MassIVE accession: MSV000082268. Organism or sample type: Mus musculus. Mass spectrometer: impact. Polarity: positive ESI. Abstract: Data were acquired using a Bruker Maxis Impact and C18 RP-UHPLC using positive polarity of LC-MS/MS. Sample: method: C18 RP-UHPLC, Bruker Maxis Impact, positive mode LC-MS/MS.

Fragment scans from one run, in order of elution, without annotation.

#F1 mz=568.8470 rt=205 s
70.067   62,
86.098   47,
115.089   33,
120.082   84,
129.103   107,
133.062   73,
136.078   148,
197.131   57,
198.127   75,
213.090   148,
226.122   399,
227.125   45,
228.174   28,
230.117   999,
231.119   114,
242.153   120,
243.139   122,
283.148   90,
311.142   29,
339.207   233,
340.210   44,
356.225   26,
371.199   36,
440.259   48,
453.290   27,
468.253   370,
469.256   107,
553.341   41

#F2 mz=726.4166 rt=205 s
70.067   183,
86.099   185,
129.104   148,
130.052   393,
147.078   607,
169.136   999,
183.152   145,
185.167   957,
197.131   475,
198.128   246,
211.147   136,
213.163   427,
226.122   592,
233.131   185,
310.217   175,
354.220   481,
356.198   196,
357.217   228,
407.246   158,
425.258   593,
426.260   144,
496.333   154,
524.328   565,
525.331   152,
621.383   245,
655.697   154,
706.373   146,
720.450   187

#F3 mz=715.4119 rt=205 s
70.067   185,
84.046   202,
86.098   197,
101.073   278,
129.104   341,
173.131   999,
183.151   164,
198.127   194,
200.106   726,
201.090   699,
201.126   419,
216.102   287,
218.116   362,
226.122   613,
228.138   384,
233.131   156,
244.097   288,
354.219   544,
357.183   271,
358.142   156,
425.258   411,
470.785   187,
471.228   281,
524.328   293,
584.313   290,
643.388   174,
706.372   184,
715.412   168

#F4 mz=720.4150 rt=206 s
70.068   201,
84.047   229,
86.099   155,
101.074   260,
115.089   136,
129.105   387,
169.137   171,
173.132   999,
183.153   190,
198.129   192,
200.108   765,
201.092   731,
201.127   427,
216.103   214,
216.139   185,
218.118   408,
226.124   661,
243.146   135,
337.196   134,
354.222   512,
425.261   430,
470.787   185,
503.259   159,
524.332   308,
631.356   151,
643.392   141,
706.378   176,
706.879   143

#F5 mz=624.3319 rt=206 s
217.087   23,
219.138   23,
245.082   31,
393.979   20,
476.004   23,
478.000   37,
540.018   109,
558.030   38,
622.043   999

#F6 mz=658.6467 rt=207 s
86.099   225,
120.083   152,
129.105   123,
157.136   115,
170.096   358,
183.118   135,
200.143   582,
218.101   285,
226.123   188,
228.139   525,
231.129   102,
246.097   221,
253.171   189,
305.168   216,
317.135   147,
322.194   112,
341.225   162,
355.170   131,
418.256   141,
497.328   188,
515.343   999,
516.349   180,
519.328   162,
549.994   122,
634.291   195,
645.389   209,
646.904   224,
647.403   181

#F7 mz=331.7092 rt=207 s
70.068   116,
86.099   537,
110.026   251,
112.089   282,
113.109   310,
115.088   144,
120.083   449,
138.094   126,
141.105   670,
155.121   328,
158.095   134,
166.089   336,
175.122   650,
183.116   175,
183.140   182,
185.107   168,
200.143   212,
209.169   119,
253.170   606,
262.160   123,
263.144   190,
270.198   115,
271.182   125,
288.208   999,
289.211   143,
305.167   656,
322.194   864,
323.196   125

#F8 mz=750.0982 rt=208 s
70.067   133,
86.099   188,
169.137   884,
183.152   120,
185.168   999,
186.171   132,
197.132   503,
198.129   189,
200.106   542,
201.091   509,
213.164   526,
218.118   394,
226.122   584,
233.134   162,
310.218   256,
354.221   460,
356.199   173,
407.247   129,
425.259   546,
426.261   125,
428.258   163,
496.334   146,
524.329   582,
525.333   194,
621.385   251,
706.376   211,
706.877   169,
720.455   242

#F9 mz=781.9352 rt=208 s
86.099   247,
101.073   230,
129.104   235,
136.078   999,
181.101   536,
229.097   361,
239.155   293,
240.138   354,
243.114   344,
257.166   332,
268.171   391,
276.139   443,
277.123   477,
292.134   976,
294.150   417,
357.159   314,
381.257   477,
391.168   266,
408.196   226,
420.196   481,
505.213   238,
522.242   258,
635.362   218,
699.391   266,
699.896   320,
773.423   273,
773.923   249,
781.937   465

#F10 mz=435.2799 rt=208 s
70.067   247,
84.047   254,
86.099   456,
110.074   500,
112.089   115,
115.088   134,
116.072   124,
129.104   315,
130.090   160,
136.077   120,
156.113   128,
172.111   146,
175.120   355,
183.115   140,
183.153   821,
185.106   146,
211.113   115,
211.148   479,
229.158   164,
231.127   362,
253.170   363,
263.143   142,
271.187   129,
288.208   999,
289.211   117,
302.226   189,
305.166   299,
435.279   565

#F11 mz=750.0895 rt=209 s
86.098   558,
129.103   226,
169.134   999,
175.090   316,
185.166   967,
197.130   598,
199.110   231,
200.105   482,
201.088   487,
203.086   922,
213.161   453,
215.140   209,
216.099   302,
218.115   399,
226.120   619,
233.151   478,
316.171   279,
329.184   314,
354.217   505,
425.254   535,
426.242   226,
524.323   513,
621.377   206,
640.360   387,
640.858   221,
641.358   218,
720.445   199,
745.750   245

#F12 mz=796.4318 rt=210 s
101.072   41,
136.077   71,
182.082   34,
183.150   317,
184.153   34,
211.146   249,
228.171   32,
242.152   79,
247.108   36,
249.161   136,
277.156   121,
292.131   300,
293.115   314,
294.119   51,
310.142   452,
311.146   66,
339.205   483,
340.208   91,
374.210   88,
423.227   46,
487.296   33,
502.271   46,
503.258   54,
520.281   999,
521.284   297,
522.287   54,
615.356   37,
796.431   84

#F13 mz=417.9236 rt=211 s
70.067   141,
84.082   124,
86.097   96,
112.088   90,
119.050   67,
129.103   760,
130.105   67,
136.076   999,
137.080   108,
183.151   70,
210.161   83,
212.141   88,
230.151   352,
233.130   199,
235.145   153,
239.152   279,
254.151   137,
256.170   202,
261.125   103,
270.183   71,
275.152   173,
295.168   83,
311.210   137,
321.158   101,
329.221   320,
338.185   72,
353.221   69,
369.253   104

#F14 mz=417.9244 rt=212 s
70.066   200,
84.082   168,
86.098   129,
112.088   119,
119.050   102,
129.103   808,
136.077   999,
137.080   117,
181.135   69,
183.150   168,
188.071   80,
210.162   81,
212.141   110,
230.151   339,
233.130   201,
235.146   137,
239.152   299,
254.152   132,
256.169   201,
261.127   81,
275.152   147,
295.167   72,
311.210   135,
321.159   87,
325.227   68,
329.221   322,
338.186   77,
369.252   90

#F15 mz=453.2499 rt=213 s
86.097   507,
87.056   255,
88.041   281,
102.056   505,
112.088   228,
120.082   519,
139.050   260,
157.063   524,
166.088   325,
171.077   293,
175.120   416,
181.063   360,
185.057   219,
199.073   426,
200.141   623,
209.057   209,
216.099   537,
226.084   306,
227.068   284,
228.135   248,
244.094   352,
253.167   476,
288.206   579,
305.163   665,
322.191   999,
401.292   241,
435.275   912,
436.280   221

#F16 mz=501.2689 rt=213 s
70.067   111,
86.098   100,
101.072   80,
119.050   63,
120.082   261,
127.087   162,
129.103   157,
132.103   77,
136.076   999,
137.078   66,
155.082   184,
169.135   282,
181.099   275,
197.129   207,
199.110   58,
215.141   506,
216.142   69,
242.152   77,
258.109   62,
272.163   101,
275.103   89,
287.153   243,
288.153   53,
292.132   277,
304.181   137,
404.243   82,
421.176   89,
432.238   124

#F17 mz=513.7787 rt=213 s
70.067   109,
86.098   51,
110.072   161,
119.050   34,
120.082   98,
127.087   60,
129.104   92,
136.077   999,
137.080   76,
155.082   333,
156.078   598,
157.081   41,
183.151   156,
217.135   437,
218.139   64,
235.147   220,
240.172   61,
245.131   126,
252.136   102,
263.140   54,
269.163   58,
337.225   286,
338.229   63,
365.220   143,
366.217   144,
423.237   176,
424.240   54,
504.285   42

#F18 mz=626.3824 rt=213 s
84.083   34,
86.098   37,
110.074   28,
129.103   243,
136.077   63,
156.078   29,
212.142   30,
226.120   28,
227.104   52,
228.109   28,
230.152   100,
233.133   69,
256.165   37,
261.124   65,
302.152   26,
311.209   31,
329.222   100,
369.252   35,
442.307   27,
477.994   33,
478.997   33,
516.295   26,
541.015   133,
542.016   26,
559.022   33,
622.034   59,
623.038   999,
624.038   273

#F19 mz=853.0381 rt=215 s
86.097   416,
120.081   856,
129.102   289,
165.102   366,
171.112   220,
181.097   320,
198.085   198,
199.107   380,
203.085   486,
212.103   207,
215.139   238,
226.118   199,
259.099   205,
261.145   350,
263.139   999,
276.134   277,
294.181   197,
316.170   245,
328.127   251,
369.178   246,
400.197   226,
459.245   771,
468.246   202,
646.269   475,
702.049   209,
708.050   240,
797.936   230,
853.035   619

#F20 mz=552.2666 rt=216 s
84.044   44,
101.070   50,
119.047   29,
136.073   999,
137.076   97,
141.063   40,
159.074   30,
165.052   119,
182.078   172,
183.146   257,
184.150   31,
197.125   39,
211.141   134,
230.111   39,
247.104   97,
268.161   153,
269.120   37,
292.125   113,
293.109   148,
299.134   521,
300.138   108,
310.135   32,
327.129   250,
328.131   61,
351.197   122,
369.209   63,
386.234   29,
426.195   49

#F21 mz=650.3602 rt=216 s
70.065   69,
86.095   36,
120.079   126,
129.100   218,
133.058   62,
136.073   43,
166.084   113,
198.121   65,
213.084   114,
216.131   81,
226.115   232,
230.110   999,
231.113   112,
237.120   41,
243.134   44,
256.161   72,
292.160   69,
297.188   45,
315.197   56,
329.177   38,
339.199   128,
369.243   38,
391.230   74,
428.282   40,
468.239   217,
469.241   51,
567.304   36,
581.320   86

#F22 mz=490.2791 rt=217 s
70.065   37,
84.080   40,
86.096   103,
103.053   36,
115.085   99,
120.079   999,
121.083   95,
129.100   109,
130.085   53,
136.074   144,
147.111   119,
191.115   324,
192.118   40,
198.121   153,
219.110   220,
220.113   40,
226.116   493,
227.119   73,
247.105   43,
249.156   60,
260.194   87,
264.131   68,
292.125   37,
324.688   38,
389.178   253,
390.181   66,
423.256   111,
474.268   35

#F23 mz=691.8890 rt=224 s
86.097   276,
110.070   352,
129.100   389,
223.153   397,
226.116   483,
227.101   450,
229.152   999,
245.126   291,
251.149   565,
322.186   293,
326.167   342,
355.158   447,
374.168   533,
435.268   297,
439.288   277,
473.235   298,
519.311   501,
549.643   559,
549.976   669,
550.310   300,
582.665   274,
582.999   280,
632.887   312,
646.883   996,
647.386   776,
647.886   303,
662.393   444,
689.430   410

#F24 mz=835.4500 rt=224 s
136.074   640,
240.096   174,
242.147   172,
243.132   327,
249.157   93,
258.106   135,
260.158   264,
277.151   73,
334.173   856,
335.177   168,
354.163   75,
371.189   273,
372.179   126,
389.200   223,
406.194   70,
419.262   194,
435.220   75,
447.257   188,
463.216   244,
502.283   88,
548.304   148,
576.299   334,
577.301   110,
593.325   76,
704.356   255,
705.356   120,
818.429   69,
835.451   999

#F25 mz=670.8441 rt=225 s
110.069   105,
136.073   223,
155.079   89,
173.126   598,
174.128   65,
201.120   999,
202.123   103,
217.130   207,
235.140   95,
245.125   138,
261.120   61,
270.116   339,
300.187   492,
301.190   85,
317.664   67,
337.218   165,
365.213   88,
439.723   103,
440.224   54,
474.276   77,
480.249   82,
502.269   130,
521.254   111,
521.755   78,
537.270   100,
617.297   49,
634.322   641,
635.325   245

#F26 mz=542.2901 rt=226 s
70.065   91,
72.081   35,
84.080   44,
103.053   35,
120.079   999,
121.082   88,
129.100   296,
141.100   114,
144.099   83,
161.126   55,
169.094   110,
186.120   80,
199.105   229,
201.120   87,
217.130   321,
218.133   51,
219.146   417,
220.149   69,
227.099   388,
228.100   40,
234.141   40,
240.129   62,
244.089   50,
245.125   121,
247.141   175,
248.155   138,
326.165   140,
374.166   46

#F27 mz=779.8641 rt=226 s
70.065   54,
120.079   100,
136.073   271,
157.094   130,
166.083   120,
167.081   39,
183.146   108,
185.089   287,
211.141   79,
235.140   290,
236.142   38,
253.114   208,
254.116   38,
263.134   141,
268.162   70,
332.156   56,
350.166   999,
351.170   214,
352.172   37,
369.208   92,
386.234   41,
421.202   81,
479.254   48,
497.266   143,
498.267   44,
632.333   48,
660.326   100,
759.390   36

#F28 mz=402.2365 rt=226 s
70.065   334,
86.095   182,
110.069   983,
116.068   771,
120.079   300,
136.072   164,
138.063   85,
155.113   71,
166.059   61,
178.131   112,
183.144   118,
200.136   171,
223.151   179,
233.133   391,
234.133   88,
251.147   161,
261.131   166,
262.163   83,
279.138   157,
302.158   61,
306.152   77,
330.151   160,
347.176   413,
348.166   142,
365.189   999,
366.191   187,
374.213   72,
392.223   88

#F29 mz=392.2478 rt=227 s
86.096   152,
103.053   26,
120.079   999,
121.082   91,
132.099   22,
233.161   238,
234.164   32,
245.181   65,
261.155   21

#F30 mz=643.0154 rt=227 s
86.096   187,
101.069   114,
127.084   103,
129.100   87,
136.073   999,
137.076   105,
155.079   337,
175.116   188,
181.094   103,
183.146   320,
211.141   180,
240.166   152,
249.155   590,
250.158   109,
256.140   85,
266.109   178,
268.161   243,
277.150   154,
292.124   112,
310.207   124,
339.233   101,
351.198   313,
367.228   104,
379.192   147,
464.746   232,
465.247   136,
478.259   92,
530.332   252
